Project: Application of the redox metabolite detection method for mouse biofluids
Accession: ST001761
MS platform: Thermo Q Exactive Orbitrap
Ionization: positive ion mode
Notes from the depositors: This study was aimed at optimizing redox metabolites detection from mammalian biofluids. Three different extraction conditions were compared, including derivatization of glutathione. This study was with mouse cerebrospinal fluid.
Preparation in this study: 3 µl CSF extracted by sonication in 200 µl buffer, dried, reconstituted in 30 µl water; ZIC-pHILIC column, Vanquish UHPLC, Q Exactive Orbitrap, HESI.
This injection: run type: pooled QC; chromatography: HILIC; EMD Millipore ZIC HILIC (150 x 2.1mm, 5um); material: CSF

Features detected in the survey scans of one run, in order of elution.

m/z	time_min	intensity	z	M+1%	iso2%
521.380	12.16	3.0e4	-	-	-
187.133	12.16	1.8e4	-	-	-
193.159	12.16	1.7e4	-	-	-
144.102	12.16	1.5e4	-	-	-
159.157	12.16	1.2e4	-	-	-
155.070	12.16	1.2e4	-	-	-
294.227	12.19	2.8e4	-	-	-
252.123	12.19	2.8e4	-	-	-
169.086	12.19	2.4e4	-	-	-
217.107	12.19	2.4e4	-	-	-
233.967	12.19	2.3e4	-	-	-
183.101	12.19	2.1e4	-	-	-
196.133	12.19	2.0e4	-	-	-
151.075	12.19	1.8e4	-	-	-
312.167	12.19	1.5e4	-	-	-
166.107	12.19	1.5e4	-	-	-
368.424	12.23	3.3e4	-	-	-
316.188	12.23	2.8e4	-	-	-
403.304	12.23	2.6e4	-	-	-
280.162	12.23	2.6e4	-	-	-
203.183	12.23	2.4e4	-	-	-
125.037	12.23	2.3e4	-	-	-
539.162	12.23	2.0e4	-	-	-
155.047	12.23	2.0e4	-	-	-
172.097	12.23	1.9e4	-	-	-
178.903	12.23	1.7e4	-	-	-
251.070	12.23	1.6e4	-	-	-
262.165	12.23	1.3e4	-	-	-
366.874	12.23	1.3e4	-	-	-
492.404	12.27	2.9e4	-	-	-
118.086	12.27	2.3e4	-	-	-
214.180	12.27	2.3e4	-	-	-
190.050	12.27	2.2e4	-	-	-
405.299	12.27	2.0e4	-	-	-
435.300	12.27	2.0e4	-	-	-
374.856	12.27	1.9e4	-	-	-
154.948	12.27	1.9e4	-	-	-
117.102	12.27	1.7e4	-	-	-
211.952	12.27	1.6e4	-	-	-
83.060	12.30	2.7e4	-	-	-
760.218	12.30	2.7e4	-	-	-
173.165	12.30	2.3e4	-	-	-
116.071	12.30	2.3e4	-	-	-
188.129	12.30	2.3e4	-	-	-
332.005	12.30	2.1e4	-	-	-
90.091	12.30	1.9e4	-	-	-
212.986	12.30	1.9e4	-	-	-
210.170	12.30	1.7e4	-	-	-
382.876	12.30	1.6e4	-	-	-
154.086	12.30	1.6e4	-	-	-
333.334	12.34	2.7e4	-	-	-
168.138	12.34	2.2e4	-	-	-
318.900	12.34	1.7e4	-	-	-
221.074	12.34	1.6e4	-	-	-
150.091	12.34	1.6e4	-	-	-
121.086	12.34	1.5e4	-	-	-
416.372	12.37	2.5e4	-	-	-
120.089	12.37	2.3e4	-	-	-
126.055	12.37	2.3e4	-	-	-
409.183	12.37	2.2e4	-	-	-
133.101	12.37	2.1e4	-	-	-
197.117	12.37	1.7e4	-	-	-
116.016	12.37	1.6e4	-	-	-
126.091	12.37	1.4e4	-	-	-
557.245	12.41	2.8e4	-	-	-
213.185	12.41	2.4e4	-	-	-
304.936	12.41	2.3e4	-	-	-
220.199	12.41	2.1e4	-	-	-
438.378	12.41	1.7e4	-	-	-
182.023	12.41	1.7e4	-	-	-
200.173	12.41	1.6e4	-	-	-
124.097	12.41	1.3e4	-	-	-
148.025	12.45	2.5e4	-	-	-
251.070	12.45	2.4e4	-	-	-
115.075	12.45	2.2e4	-	-	-
132.102	12.45	2.2e4	-	-	-
251.046	12.45	2.1e4	-	-	-
686.199	12.45	2.1e4	-	-	-
170.117	12.45	1.7e4	-	-	-
476.394	12.45	1.6e4	-	-	-
403.305	12.48	2.7e4	-	-	-
344.891	12.48	2.7e4	-	-	-
120.044	12.48	2.2e4	-	-	-
171.959	12.48	2.1e4	-	-	-
350.326	12.48	2.1e4	-	-	-
163.112	12.48	1.9e4	-	-	-
532.383	12.48	1.9e4	-	-	-
166.064	12.48	1.9e4	-	-	-
247.226	12.48	1.5e4	-	-	-
252.123	12.52	2.1e4	-	-	-
172.141	12.52	2.1e4	-	-	-
155.118	12.52	2.0e4	-	-	-
396.915	12.52	1.9e4	-	-	-
227.200	12.52	1.7e4	-	-	-
167.081	12.52	1.6e4	-	-	-
237.196	12.56	3.0e4	-	-	-
273.960	12.56	2.3e4	-	-	-
178.122	12.56	2.1e4	-	-	-
322.294	12.56	2.0e4	-	-	-
374.856	12.56	1.9e4	-	-	-
120.023	12.56	1.9e4	-	-	-
488.357	12.56	1.9e4	-	-	-
200.201	12.56	1.9e4	-	-	-
121.101	12.56	1.8e4	-	-	-
218.949	12.56	1.8e4	-	-	-
221.074	12.56	1.5e4	-	-	-
204.087	12.59	2.8e4	-	-	-
203.183	12.59	2.2e4	-	-	-
686.198	12.59	2.1e4	-	-	-
136.076	12.59	2.0e4	-	-	-
239.128	12.59	1.8e4	-	-	-
482.404	12.59	1.6e4	-	-	-
195.974	12.63	3.2e4	-	-	-
125.038	12.63	3.0e4	-	-	-
493.349	12.63	3.0e4	-	-	-
139.075	12.63	2.9e4	-	-	-
278.903	12.63	2.3e4	-	-	-
760.218	12.63	2.2e4	-	-	-
196.133	12.63	2.2e4	-	-	-
170.925	12.63	2.0e4	-	-	-
240.142	12.63	1.7e4	-	-	-
193.159	12.63	1.4e4	-	-	-
129.127	12.63	1.2e4	-	-	-
120.089	12.67	2.4e4	-	-	-
196.105	12.67	2.2e4	-	-	-
422.867	12.67	2.0e4	-	-	-
117.102	12.67	1.7e4	-	-	-
275.163	12.67	1.6e4	-	-	-
172.097	12.67	1.5e4	-	-	-
155.070	12.67	1.5e4	-	-	-
168.138	12.70	1.9e4	-	-	-
154.086	12.70	1.9e4	-	-	-
465.376	12.70	1.4e4	-	-	-
138.091	12.74	2.5e4	-	-	-
223.096	12.74	1.9e4	-	-	-
173.117	12.74	1.7e4	-	-	-
293.174	12.74	1.7e4	-	-	-
132.102	12.74	1.6e4	-	-	-
181.158	12.74	1.5e4	-	-	-
91.054	12.74	1.2e4	-	-	-
125.038	12.78	2.8e4	-	-	-
332.998	12.78	2.4e4	3	77	-
191.128	12.78	2.1e4	-	-	-
169.133	12.78	2.0e4	-	-	-
292.907	12.78	2.0e4	-	-	-
90.091	12.78	1.7e4	-	-	-
832.239	12.78	1.6e4	-	-	-
250.051	12.78	1.3e4	-	-	-
327.077	12.81	2.6e4	-	-	-
409.183	12.81	1.8e4	-	-	-
239.127	12.81	1.7e4	-	-	-
116.016	12.81	1.6e4	-	-	-
150.128	12.81	1.6e4	-	-	-
136.076	12.81	1.5e4	-	-	-
435.300	12.81	1.3e4	-	-	-
133.101	12.81	1.3e4	-	-	-
138.055	12.85	2.4e4	-	-	-
557.245	12.85	2.3e4	-	-	-
154.948	12.85	1.9e4	-	-	-
218.948	12.85	1.8e4	-	-	-
142.086	12.85	1.6e4	-	-	-
121.086	12.85	1.4e4	-	-	-
116.071	12.89	2.6e4	-	-	-
368.424	12.89	2.0e4	-	-	-
195.138	12.89	1.9e4	-	-	-
312.167	12.89	1.7e4	-	-	-
284.867	12.89	1.6e4	-	-	-
166.107	12.89	1.5e4	-	-	-
123.080	12.92	2.8e4	-	-	-
251.070	12.92	2.3e4	-	-	-
225.196	12.92	2.2e4	-	-	-
184.181	12.92	2.2e4	-	-	-
137.096	12.92	2.1e4	-	-	-
167.143	12.92	1.8e4	-	-	-
314.146	12.92	1.5e4	-	-	-
362.211	12.92	1.3e4	-	-	-
218.936	12.96	2.4e4	-	-	-
159.065	12.96	2.0e4	-	-	-
221.074	12.96	1.6e4	-	-	-
620.435	12.96	1.6e4	-	-	-
268.103	13.00	2.6e4	-	-	-
144.065	13.00	2.4e4	-	-	-
121.101	13.00	2.1e4	-	-	-
164.930	13.00	1.9e4	-	-	-
378.900	13.00	1.9e4	-	-	-
203.183	13.00	1.8e4	-	-	-
145.122	13.00	1.8e4	-	-	-
203.143	13.00	1.6e4	-	-	-
208.938	13.00	1.5e4	-	-	-
137.025	13.00	1.4e4	-	-	-
234.134	13.00	1.3e4	-	-	-
177.112	13.03	2.2e4	-	-	-
191.139	13.03	2.1e4	-	-	-
163.112	13.03	1.9e4	-	-	-
400.886	13.03	1.8e4	-	-	-
136.112	13.03	1.4e4	-	-	-
133.101	13.07	2.2e4	-	-	-
278.902	13.07	2.0e4	-	-	-
539.162	13.07	2.0e4	-	-	-
157.086	13.07	1.9e4	-	-	-
